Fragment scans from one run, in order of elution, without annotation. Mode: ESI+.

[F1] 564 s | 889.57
m/e = 485.231, 486.238, 503.244, 504.248, 505.255, 515.243, 516.247, 517.253, 522.262, 531.239, 532.242, 533.245, 549.248, 550.253, 551.258, 559.233, 560.237, 561.240, 591.260, 592.263, 593.266, 610.273
intensity = 17, 24, 22, 32, 10, 20, 33, 9, 11, 62, 100, 32, 21, 25, 13, 28, 54, 18, 18, 29, 14, 17

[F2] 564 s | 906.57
m/e = 466.232, 467.235, 494.269, 495.270, 503.244, 504.246, 505.250, 521.255, 522.257, 523.261, 537.250, 538.254, 539.258, 540.263, 541.266, 548.237, 549.239, 565.245, 566.247, 567.251, 568.255, 608.256
intensity = 13, 11, 14, 11, 20, 42, 41, 11, 28, 21, 16, 64, 100, 59, 10, 14, 16, 13, 41, 50, 12, 12

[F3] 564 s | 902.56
m/e = 451.213, 465.229, 466.236, 477.269, 491.204, 492.216, 493.261, 494.268, 503.245, 504.250, 521.255, 523.234, 537.250, 538.258, 547.234, 565.245, 566.251, 579.261, 581.276, 606.248, 607.255, 625.265
intensity = 7, 13, 9, 8, 5, 4, 18, 6, 87, 5, 46, 7, 83, 100, 24, 82, 5, 7, 12, 7, 16, 9

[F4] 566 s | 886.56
m/e = 459.217, 475.211, 477.226, 485.235, 486.204, 502.237, 503.245, 513.230, 515.245, 521.260, 531.240, 536.241, 541.224, 547.234, 548.241, 549.250, 550.258, 559.235, 591.261, 607.255, 608.264, 609.271
intensity = 7, 10, 5, 22, 5, 4, 36, 5, 33, 11, 100, 3, 8, 10, 9, 24, 4, 54, 34, 3, 3, 13

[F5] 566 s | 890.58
m/e = 485.235, 486.239, 487.246, 503.244, 504.249, 505.253, 515.242, 516.248, 517.252, 531.240, 532.243, 533.246, 534.251, 549.248, 550.253, 551.258, 559.234, 560.238, 561.241, 592.264, 593.267, 610.273
intensity = 14, 27, 21, 16, 35, 29, 17, 36, 32, 37, 100, 97, 19, 14, 26, 26, 15, 50, 54, 30, 34, 14

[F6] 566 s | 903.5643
m/e = 451.214, 465.229, 466.236, 477.269, 493.263, 494.269, 503.245, 504.248, 521.255, 522.258, 523.232, 537.250, 538.257, 539.261, 547.235, 548.240, 565.245, 566.249, 581.278, 606.247, 607.256, 625.266
intensity = 6, 12, 10, 7, 14, 10, 62, 18, 40, 10, 5, 61, 100, 18, 20, 7, 64, 16, 9, 5, 13, 8

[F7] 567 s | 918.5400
m/e = 463.206, 475.213, 476.218, 479.250, 491.244, 501.230, 503.252, 509.262, 517.226, 519.243, 524.246, 534.226, 535.234, 536.240, 537.253, 547.237, 551.267, 552.274, 553.273, 563.228, 565.248, 607.258
intensity = 7, 30, 13, 10, 10, 7, 13, 8, 14, 27, 7, 8, 40, 28, 21, 12, 100, 69, 22, 8, 8, 9

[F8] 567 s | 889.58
m/e = 476.213, 485.234, 486.240, 503.244, 504.249, 505.253, 515.244, 516.248, 522.264, 531.240, 532.243, 533.246, 549.248, 550.254, 551.259, 559.234, 560.238, 561.241, 591.260, 592.264, 593.267, 610.274
intensity = 10, 17, 24, 20, 30, 11, 22, 34, 9, 54, 100, 31, 18, 26, 10, 25, 54, 18, 15, 31, 12, 11

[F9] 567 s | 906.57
m/e = 466.233, 467.238, 494.270, 495.270, 503.244, 504.248, 505.251, 521.254, 522.259, 523.262, 537.251, 538.255, 539.259, 540.264, 541.267, 548.238, 549.242, 565.245, 566.249, 567.252, 568.254, 608.257
intensity = 13, 14, 14, 14, 22, 51, 45, 13, 30, 26, 19, 65, 100, 60, 13, 16, 18, 16, 45, 48, 13, 11

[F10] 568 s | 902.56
m/e = 451.213, 465.229, 466.237, 477.270, 491.203, 492.218, 493.262, 494.269, 503.245, 504.251, 521.256, 523.234, 537.251, 538.258, 547.234, 565.245, 566.251, 579.261, 581.276, 606.248, 607.256, 625.266
intensity = 7, 14, 11, 8, 6, 7, 18, 7, 92, 6, 49, 7, 81, 100, 26, 88, 5, 7, 12, 7, 14, 10

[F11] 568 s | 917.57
m/e = 69.071, 463.209, 475.213, 476.216, 479.250, 480.257, 489.233, 491.253, 517.225, 519.247, 523.241, 524.248, 534.226, 535.235, 536.239, 537.256, 547.237, 551.267, 552.275, 553.276, 579.262, 639.246
intensity = 5, 5, 26, 6, 8, 4, 5, 6, 9, 9, 5, 4, 6, 33, 9, 9, 6, 100, 49, 6, 5, 4

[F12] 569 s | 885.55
m/e = 446.248, 475.210, 477.222, 485.234, 487.209, 491.205, 501.229, 502.238, 503.245, 504.249, 519.241, 521.262, 531.240, 534.226, 535.267, 547.235, 548.241, 549.250, 559.234, 579.261, 606.248, 607.256
intensity = 4, 12, 5, 5, 5, 9, 20, 9, 80, 4, 6, 10, 13, 11, 6, 100, 17, 18, 7, 30, 5, 35

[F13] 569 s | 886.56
m/e = 459.217, 475.211, 477.225, 485.234, 486.203, 502.237, 503.245, 513.229, 515.245, 521.260, 531.240, 536.241, 541.224, 547.234, 548.241, 549.250, 550.258, 559.234, 579.261, 591.261, 607.255, 609.271
intensity = 7, 11, 4, 23, 6, 4, 37, 5, 32, 12, 100, 4, 8, 12, 9, 25, 4, 54, 4, 34, 4, 13

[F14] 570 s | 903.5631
m/e = 451.212, 465.229, 466.236, 477.271, 491.203, 493.265, 494.266, 503.245, 504.249, 521.255, 522.258, 537.250, 538.258, 539.261, 547.234, 548.237, 565.245, 566.249, 579.259, 581.277, 607.256, 625.263
intensity = 8, 12, 11, 8, 7, 15, 9, 73, 16, 43, 10, 69, 100, 19, 22, 7, 73, 17, 7, 10, 14, 8

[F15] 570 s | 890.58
m/e = 486.239, 487.246, 503.244, 504.248, 505.252, 515.241, 516.248, 517.251, 531.240, 532.243, 533.246, 534.249, 549.247, 550.253, 551.257, 559.234, 560.238, 561.241, 592.264, 593.267, 610.273, 611.278
intensity = 27, 21, 16, 36, 31, 17, 37, 33, 36, 100, 98, 22, 15, 30, 28, 16, 52, 55, 29, 32, 14, 14

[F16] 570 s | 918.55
m/e = 267.150, 268.157, 475.214, 476.219, 479.252, 501.233, 503.251, 517.226, 519.245, 535.235, 536.240, 537.253, 547.236, 551.267, 552.273, 553.277, 563.231, 579.264, 597.234, 607.257, 613.267, 641.260
intensity = 8, 8, 22, 11, 10, 9, 13, 13, 19, 30, 21, 16, 22, 100, 81, 25, 12, 11, 9, 17, 11, 11

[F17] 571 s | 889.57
m/e = 485.233, 486.240, 503.244, 504.248, 505.254, 515.245, 516.248, 517.251, 522.263, 531.240, 532.243, 533.246, 549.248, 550.253, 551.258, 559.235, 560.238, 561.242, 591.260, 592.264, 593.266, 610.273
intensity = 17, 24, 23, 33, 11, 21, 32, 9, 12, 56, 100, 29, 19, 28, 10, 27, 54, 17, 17, 32, 11, 13

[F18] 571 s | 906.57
m/e = 466.233, 467.238, 494.270, 495.271, 503.244, 504.248, 505.251, 506.255, 521.254, 522.258, 523.262, 537.250, 538.255, 539.259, 540.264, 541.267, 548.237, 549.242, 565.245, 566.248, 567.251, 568.255
intensity = 14, 14, 13, 13, 23, 51, 45, 12, 14, 30, 27, 19, 70, 100, 64, 13, 17, 17, 16, 46, 49, 13

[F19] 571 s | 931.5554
m/e = 475.207, 491.202, 501.230, 502.231, 503.246, 504.250, 519.241, 520.247, 529.225, 531.240, 537.253, 538.257, 547.235, 548.239, 557.219, 565.247, 575.230, 579.262, 603.221, 607.256, 608.263, 635.251
intensity = 9, 7, 22, 8, 39, 9, 18, 10, 11, 19, 15, 10, 100, 25, 12, 15, 33, 12, 7, 40, 8, 20

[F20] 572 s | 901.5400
m/e = 69.071, 491.203, 492.213, 499.215, 501.232, 503.247, 505.223, 517.224, 518.231, 519.241, 521.261, 527.208, 529.224, 535.240, 536.243, 537.252, 538.258, 547.235, 563.230, 564.236, 565.245, 623.250
intensity = 8, 25, 14, 12, 18, 100, 6, 16, 11, 34, 26, 9, 20, 11, 13, 26, 13, 11, 19, 14, 86, 11

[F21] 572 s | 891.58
m/e = 486.239, 487.243, 504.248, 505.252, 506.256, 516.247, 517.251, 518.255, 531.240, 532.243, 533.246, 534.249, 535.253, 550.252, 551.257, 552.261, 560.238, 561.241, 562.243, 592.263, 593.267, 594.270
intensity = 18, 26, 26, 35, 22, 27, 33, 21, 17, 70, 100, 67, 15, 21, 30, 22, 30, 55, 37, 16, 30, 27

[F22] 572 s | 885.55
m/e = 475.210, 477.220, 485.234, 487.209, 491.205, 501.229, 502.238, 503.245, 504.250, 519.240, 521.261, 531.240, 534.227, 535.279, 547.235, 548.241, 549.250, 559.235, 579.261, 589.246, 591.262, 607.256
intensity = 12, 5, 5, 5, 9, 20, 9, 80, 4, 6, 11, 16, 12, 6, 100, 17, 18, 6, 29, 5, 5, 35

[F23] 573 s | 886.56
m/e = 459.217, 475.211, 477.225, 485.234, 486.204, 502.237, 503.245, 513.230, 515.245, 521.260, 531.240, 541.224, 547.234, 548.241, 549.250, 550.257, 559.235, 579.261, 591.261, 607.256, 608.262, 609.271
intensity = 6, 10, 5, 22, 5, 4, 37, 5, 33, 12, 100, 9, 12, 10, 24, 4, 52, 4, 33, 4, 3, 13

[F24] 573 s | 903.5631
m/e = 465.229, 466.235, 477.273, 491.205, 492.205, 493.265, 494.268, 503.245, 504.250, 521.256, 522.260, 537.251, 538.258, 539.262, 547.235, 548.239, 565.245, 566.249, 579.260, 581.278, 607.256, 625.267
intensity = 12, 11, 6, 8, 8, 16, 8, 75, 18, 38, 10, 65, 100, 19, 24, 9, 79, 21, 7, 10, 14, 9

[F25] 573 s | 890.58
m/e = 485.233, 486.239, 487.245, 503.244, 504.248, 505.252, 515.242, 516.248, 517.251, 531.240, 532.243, 533.246, 534.249, 550.253, 551.257, 559.235, 560.238, 561.241, 562.244, 592.264, 593.267, 611.277
intensity = 13, 27, 23, 17, 35, 26, 18, 34, 31, 35, 100, 91, 21, 28, 25, 16, 47, 52, 13, 28, 30, 14

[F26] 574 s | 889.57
m/e = 476.213, 485.233, 486.240, 503.245, 504.248, 505.253, 515.244, 516.248, 522.264, 531.240, 532.243, 533.246, 549.248, 550.254, 551.259, 559.235, 560.238, 561.241, 591.260, 592.264, 593.267, 610.273
intensity = 12, 17, 23, 21, 34, 11, 22, 33, 12, 56, 100, 31, 18, 25, 10, 25, 52, 19, 16, 33, 12, 12

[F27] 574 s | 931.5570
m/e = 475.205, 501.230, 503.247, 519.243, 520.249, 529.224, 531.240, 537.252, 538.256, 547.235, 548.239, 557.220, 565.248, 575.230, 576.232, 579.262, 603.224, 606.247, 607.256, 608.260, 625.265, 635.251
intensity = 12, 22, 43, 13, 9, 11, 24, 16, 11, 100, 26, 15, 15, 43, 9, 12, 9, 8, 43, 11, 8, 24

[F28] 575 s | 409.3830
m/e = 67.055, 69.071, 81.070, 83.086, 93.070, 95.086, 97.102, 107.086, 109.102, 121.101, 123.117, 133.101, 135.117, 137.133, 147.117, 149.133, 161.132, 163.148, 175.148, 189.164, 215.180, 229.195
intensity = 9, 19, 75, 22, 12, 100, 10, 17, 41, 21, 27, 10, 22, 90, 14, 19, 10, 15, 9, 9, 9, 9

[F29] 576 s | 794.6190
m/e = 81.070, 165.091, 203.107, 204.110
intensity = 1, 3, 100, 7

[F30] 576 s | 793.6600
m/e = 81.071, 95.086, 109.101, 121.101, 165.091, 203.107, 793.654
intensity = 2, 1, 1, 1, 4, 100, 59

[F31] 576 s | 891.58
m/e = 486.237, 487.244, 488.250, 504.247, 505.252, 506.254, 516.246, 517.252, 518.255, 531.240, 532.243, 533.246, 534.249, 550.252, 551.257, 552.260, 560.238, 561.241, 562.243, 592.263, 593.266, 594.271
intensity = 25, 26, 15, 28, 31, 22, 30, 38, 22, 21, 67, 100, 67, 21, 31, 22, 32, 55, 39, 16, 36, 27

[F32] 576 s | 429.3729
m/e = 57.071, 69.071, 71.086, 81.071, 83.086, 85.102, 95.086, 109.101, 139.076, 149.096, 163.112, 164.083, 165.091, 166.095, 173.132, 175.112, 177.091, 187.112, 191.107, 201.127, 205.122, 219.138
intensity = 17, 4, 15, 5, 3, 8, 5, 4, 2, 11, 16, 6, 100, 6, 3, 6, 14, 3, 14, 4, 15, 6

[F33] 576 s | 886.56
m/e = 69.071, 420.231, 459.217, 475.211, 477.227, 485.234, 486.203, 502.237, 503.245, 513.229, 515.245, 521.260, 531.240, 536.241, 541.224, 547.233, 548.242, 549.250, 550.258, 559.234, 591.260, 609.271
intensity = 3, 3, 7, 10, 4, 23, 5, 4, 33, 5, 31, 11, 100, 3, 8, 5, 8, 23, 4, 53, 34, 13

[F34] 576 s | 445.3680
m/e = 55.055, 57.071, 69.071, 71.086, 81.070, 83.086, 85.102, 95.086, 97.102, 107.086, 109.102, 111.117, 135.117, 137.060, 139.076, 151.075, 165.055, 165.091, 177.091, 179.071, 417.373, 445.367
intensity = 29, 100, 90, 62, 46, 64, 33, 45, 51, 37, 22, 35, 18, 72, 95, 45, 19, 41, 21, 21, 26, 18

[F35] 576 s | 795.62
m/e = 81.070, 93.070, 95.086, 107.086, 121.102, 165.091, 203.107, 204.110, 243.138
intensity = 2, 1, 1, 1, 1, 4, 100, 17, 1

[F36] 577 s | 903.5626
m/e = 465.229, 466.235, 491.204, 492.206, 493.264, 494.267, 503.245, 504.249, 519.239, 521.256, 522.261, 537.251, 538.258, 539.262, 547.235, 548.238, 565.245, 566.249, 579.262, 581.279, 607.256, 625.264
intensity = 12, 12, 9, 10, 15, 10, 74, 18, 11, 38, 9, 68, 100, 18, 29, 9, 82, 23, 8, 9, 19, 9

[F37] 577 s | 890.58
m/e = 486.239, 487.245, 503.243, 504.248, 505.251, 515.243, 516.248, 517.251, 531.240, 532.243, 533.246, 534.250, 549.249, 550.253, 551.257, 559.234, 560.237, 561.241, 592.264, 593.267, 610.273, 611.276
intensity = 27, 21, 15, 36, 30, 18, 36, 32, 36, 100, 99, 19, 13, 30, 29, 15, 53, 51, 33, 35, 14, 15

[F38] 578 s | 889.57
m/e = 476.212, 485.234, 486.240, 503.244, 504.248, 515.244, 516.248, 517.252, 522.264, 531.240, 532.243, 533.246, 549.248, 550.254, 551.259, 559.234, 560.238, 561.240, 591.260, 592.264, 593.267, 610.273
intensity = 10, 17, 24, 22, 31, 22, 35, 9, 11, 54, 100, 30, 20, 28, 10, 27, 54, 16, 18, 33, 12, 14

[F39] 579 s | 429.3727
m/e = 57.071, 69.070, 71.086, 81.070, 83.086, 85.102, 95.086, 109.101, 137.096, 149.096, 163.112, 164.083, 165.091, 166.095, 173.133, 175.112, 177.091, 187.111, 191.107, 201.128, 205.122, 219.138
intensity = 19, 3, 12, 4, 4, 7, 6, 3, 3, 11, 16, 9, 100, 5, 3, 6, 14, 3, 13, 3, 12, 6

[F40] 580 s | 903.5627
m/e = 465.230, 466.235, 491.204, 492.204, 493.264, 494.266, 501.231, 503.246, 504.250, 519.240, 521.256, 522.261, 537.251, 538.258, 539.262, 547.235, 548.239, 565.246, 566.249, 581.278, 607.255, 625.265
intensity = 10, 11, 7, 7, 18, 9, 7, 67, 15, 7, 39, 8, 73, 100, 15, 24, 9, 75, 20, 10, 17, 10

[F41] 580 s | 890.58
m/e = 485.234, 486.239, 487.246, 503.243, 504.249, 505.252, 515.243, 516.248, 517.252, 531.240, 532.243, 533.247, 534.250, 549.248, 550.254, 551.258, 559.236, 560.238, 561.241, 592.264, 593.267, 611.276
intensity = 15, 28, 20, 16, 32, 26, 17, 34, 29, 33, 100, 97, 20, 14, 30, 28, 17, 49, 52, 28, 34, 15

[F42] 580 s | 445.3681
m/e = 55.055, 57.071, 69.071, 71.086, 81.070, 83.086, 85.102, 95.086, 97.102, 107.086, 109.102, 111.117, 123.117, 137.060, 139.075, 151.075, 153.091, 165.091, 179.071, 180.074, 219.102, 445.369
intensity = 8, 18, 27, 13, 9, 19, 9, 9, 14, 5, 5, 9, 4, 4, 7, 7, 17, 10, 100, 7, 7, 9

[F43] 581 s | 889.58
m/e = 476.211, 485.233, 486.239, 503.244, 504.248, 515.244, 516.248, 517.251, 522.263, 531.239, 532.242, 533.246, 549.248, 550.253, 551.258, 559.234, 560.237, 561.241, 591.260, 592.264, 593.266, 610.273
intensity = 11, 20, 25, 23, 34, 22, 34, 10, 10, 58, 100, 31, 17, 28, 12, 29, 52, 18, 16, 34, 12, 14

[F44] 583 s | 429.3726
m/e = 57.071, 69.070, 71.086, 81.070, 83.086, 85.102, 95.086, 109.101, 137.096, 149.096, 159.116, 163.112, 164.083, 165.091, 166.094, 175.112, 177.091, 187.112, 191.107, 201.128, 205.122, 219.138
intensity = 20, 5, 14, 5, 3, 8, 7, 5, 3, 10, 3, 16, 8, 100, 6, 6, 15, 3, 13, 3, 14, 5

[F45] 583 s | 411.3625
m/e = 57.071, 69.070, 71.086, 81.070, 83.086, 85.102, 93.070, 95.086, 97.065, 97.102, 107.086, 109.101, 121.101, 123.117, 135.117, 149.133, 161.096, 163.148, 175.112, 177.164, 275.273, 411.362
intensity = 18, 23, 21, 60, 23, 15, 12, 35, 16, 13, 15, 18, 14, 11, 20, 14, 21, 22, 19, 12, 15, 100

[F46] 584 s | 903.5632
m/e = 69.071, 465.229, 466.235, 477.272, 492.217, 493.264, 494.265, 503.245, 504.248, 519.240, 521.255, 522.260, 537.250, 538.257, 539.262, 547.235, 548.240, 565.245, 566.249, 581.280, 607.256, 625.268
intensity = 7, 13, 10, 7, 7, 19, 8, 77, 17, 8, 45, 11, 79, 100, 18, 24, 8, 76, 20, 10, 17, 11

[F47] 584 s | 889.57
m/e = 485.234, 486.240, 503.244, 504.248, 505.255, 515.244, 516.248, 522.264, 531.240, 532.243, 533.246, 549.249, 550.253, 551.259, 559.234, 560.237, 561.240, 591.260, 592.264, 593.269, 609.270, 610.275
intensity = 19, 26, 23, 35, 11, 22, 36, 11, 61, 100, 30, 20, 27, 12, 26, 61, 20, 18, 33, 12, 10, 14

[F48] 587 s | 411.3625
m/e = 55.055, 57.071, 63.945, 69.071, 71.086, 81.070, 83.086, 85.102, 93.070, 95.086, 97.065, 97.101, 107.049, 107.086, 109.065, 109.101, 121.101, 135.117, 149.133, 157.101, 163.148, 411.362
intensity = 22, 19, 8, 37, 15, 70, 91, 6, 6, 16, 40, 12, 12, 7, 31, 8, 6, 10, 6, 12, 6, 100

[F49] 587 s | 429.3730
m/e = 57.071, 69.070, 71.086, 81.070, 83.086, 85.102, 95.086, 109.101, 137.096, 149.096, 163.112, 164.083, 165.091, 166.094, 173.133, 175.112, 177.091, 191.107, 201.127, 205.122, 219.138, 311.294
intensity = 16, 6, 14, 6, 3, 8, 7, 5, 3, 12, 16, 9, 100, 6, 3, 6, 12, 13, 3, 15, 6, 3

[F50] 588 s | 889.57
m/e = 63.938, 165.091, 485.233, 486.240, 503.244, 504.248, 515.244, 516.248, 522.263, 531.240, 532.243, 533.246, 549.249, 550.254, 551.259, 559.234, 560.237, 561.241, 591.259, 592.264, 593.266, 610.276
intensity = 12, 11, 20, 23, 23, 40, 23, 32, 15, 58, 100, 37, 20, 32, 11, 27, 58, 18, 19, 33, 13, 14

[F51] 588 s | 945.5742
m/e = 467.349, 493.264, 501.228, 501.355, 502.234, 502.357, 503.244, 504.248, 521.256, 537.250, 538.257, 539.261, 547.234, 548.239, 565.244, 566.245, 579.262, 581.275, 606.248, 607.255, 608.258, 625.263
intensity = 21, 9, 5, 53, 6, 10, 48, 10, 15, 100, 67, 9, 50, 15, 24, 7, 14, 5, 13, 29, 6, 6

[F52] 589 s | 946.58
m/e = 467.350, 493.260, 501.355, 502.239, 502.358, 503.245, 504.248, 521.255, 522.258, 537.250, 538.255, 539.260, 547.234, 548.239, 565.245, 566.249, 579.261, 580.263, 581.272, 606.251, 607.255, 608.259
intensity = 16, 8, 45, 7, 19, 48, 24, 17, 8, 100, 93, 28, 48, 36, 26, 13, 12, 8, 7, 10, 32, 16

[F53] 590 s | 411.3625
m/e = 55.055, 57.071, 69.070, 71.086, 81.070, 83.086, 85.102, 93.070, 95.086, 97.065, 97.102, 107.049, 107.086, 109.065, 109.101, 121.101, 123.117, 135.117, 145.101, 157.101, 163.148, 411.362
intensity = 6, 8, 15, 9, 71, 26, 7, 7, 14, 9, 6, 12, 6, 8, 10, 5, 5, 7, 5, 10, 7, 100

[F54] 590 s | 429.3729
m/e = 57.071, 69.071, 71.086, 81.070, 83.086, 85.102, 95.086, 109.101, 149.096, 163.112, 164.083, 165.091, 166.095, 175.112, 177.091, 187.112, 191.107, 201.127, 205.122, 219.138, 233.154, 311.295
intensity = 15, 5, 13, 6, 4, 7, 5, 3, 10, 13, 11, 100, 6, 5, 11, 3, 10, 3, 12, 4, 3, 6

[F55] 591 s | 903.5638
m/e = 451.211, 465.227, 492.215, 493.262, 494.266, 503.244, 504.250, 519.238, 521.256, 522.257, 536.236, 537.249, 538.257, 539.262, 547.234, 548.234, 565.245, 566.250, 579.257, 581.276, 607.254, 625.266
intensity = 9, 12, 9, 13, 10, 59, 15, 20, 35, 8, 9, 87, 100, 14, 23, 8, 79, 24, 10, 10, 21, 23

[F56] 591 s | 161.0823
m/e = 54.034, 66.034, 67.030, 68.050, 79.030, 80.037, 81.045, 93.045, 95.061, 96.045, 105.070, 107.061, 119.061, 119.086, 120.056, 121.064, 133.063, 133.101, 134.071, 138.066, 159.066, 161.082
intensity = 5, 3, 5, 15, 25, 18, 5, 30, 6, 5, 11, 5, 6, 10, 74, 59, 6, 5, 22, 5, 3, 100

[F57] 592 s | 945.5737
m/e = 465.227, 493.260, 501.230, 501.355, 502.236, 503.244, 504.246, 520.245, 521.255, 537.250, 538.256, 539.261, 547.234, 548.239, 565.244, 566.251, 579.261, 581.277, 606.248, 607.255, 608.257, 625.265
intensity = 5, 8, 7, 13, 5, 50, 10, 6, 14, 100, 68, 11, 53, 18, 29, 7, 17, 8, 13, 31, 7, 5

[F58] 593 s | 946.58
m/e = 493.261, 494.267, 501.229, 501.354, 502.235, 503.244, 504.247, 521.254, 522.257, 537.249, 538.255, 539.260, 547.233, 548.237, 565.244, 566.248, 579.261, 580.266, 581.275, 606.247, 607.253, 608.257
intensity = 11, 7, 7, 9, 6, 45, 24, 16, 9, 100, 99, 30, 54, 39, 24, 11, 13, 10, 8, 12, 29, 17

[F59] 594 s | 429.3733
m/e = 57.071, 69.071, 71.086, 81.070, 83.086, 85.102, 95.086, 97.102, 109.101, 123.117, 149.096, 163.112, 164.083, 165.091, 166.094, 175.112, 177.091, 191.106, 203.107, 205.122, 219.138, 311.295
intensity = 20, 7, 17, 9, 5, 10, 11, 4, 6, 5, 10, 16, 8, 100, 6, 6, 12, 13, 4, 14, 6, 8

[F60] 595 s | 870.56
m/e = 459.218, 460.224, 461.232, 491.245, 492.253, 505.220, 519.239, 520.245, 531.239, 532.246, 533.255, 534.256, 560.241, 561.249, 564.243, 565.284, 577.245, 591.260, 592.268, 593.276
intensity = 15, 7, 3, 2, 4, 2, 8, 3, 5, 5, 100, 2, 3, 1, 1, 2, 2, 3, 36, 98

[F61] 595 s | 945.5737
m/e = 446.246, 493.262, 501.228, 501.356, 502.234, 503.245, 504.247, 520.246, 521.256, 534.227, 537.250, 538.257, 539.262, 547.234, 548.238, 565.245, 566.249, 579.261, 581.278, 606.249, 607.255, 608.260
intensity = 5, 9, 8, 6, 5, 47, 9, 5, 15, 6, 100, 64, 9, 54, 17, 26, 6, 14, 7, 13, 32, 8

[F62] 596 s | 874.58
m/e = 69.070, 165.091, 459.219, 460.222, 461.226, 462.234, 463.240, 492.251, 493.253, 494.259, 520.243, 521.246, 533.255, 534.258, 535.262, 536.264, 592.268, 593.274, 594.278, 595.282, 596.285, 597.284
intensity = 3, 3, 5, 13, 13, 8, 3, 3, 5, 3, 6, 5, 30, 87, 83, 19, 6, 38, 100, 92, 25, 2

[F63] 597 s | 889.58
m/e = 476.213, 503.243, 504.247, 505.253, 515.242, 516.247, 521.259, 522.262, 531.239, 532.242, 533.245, 549.247, 550.252, 551.257, 559.233, 560.236, 591.258, 592.262, 593.266, 609.268, 610.272, 611.276
intensity = 29, 49, 77, 24, 21, 36, 22, 37, 50, 100, 30, 60, 98, 49, 30, 58, 30, 62, 23, 41, 82, 30

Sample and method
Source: Euphorbiaceae
MS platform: Q-Exactive Plus
Preparation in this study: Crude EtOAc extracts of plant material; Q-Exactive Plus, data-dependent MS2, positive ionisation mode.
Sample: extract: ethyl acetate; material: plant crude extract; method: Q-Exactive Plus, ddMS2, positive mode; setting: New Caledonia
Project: New Caledonian Euphorbiaceae part1
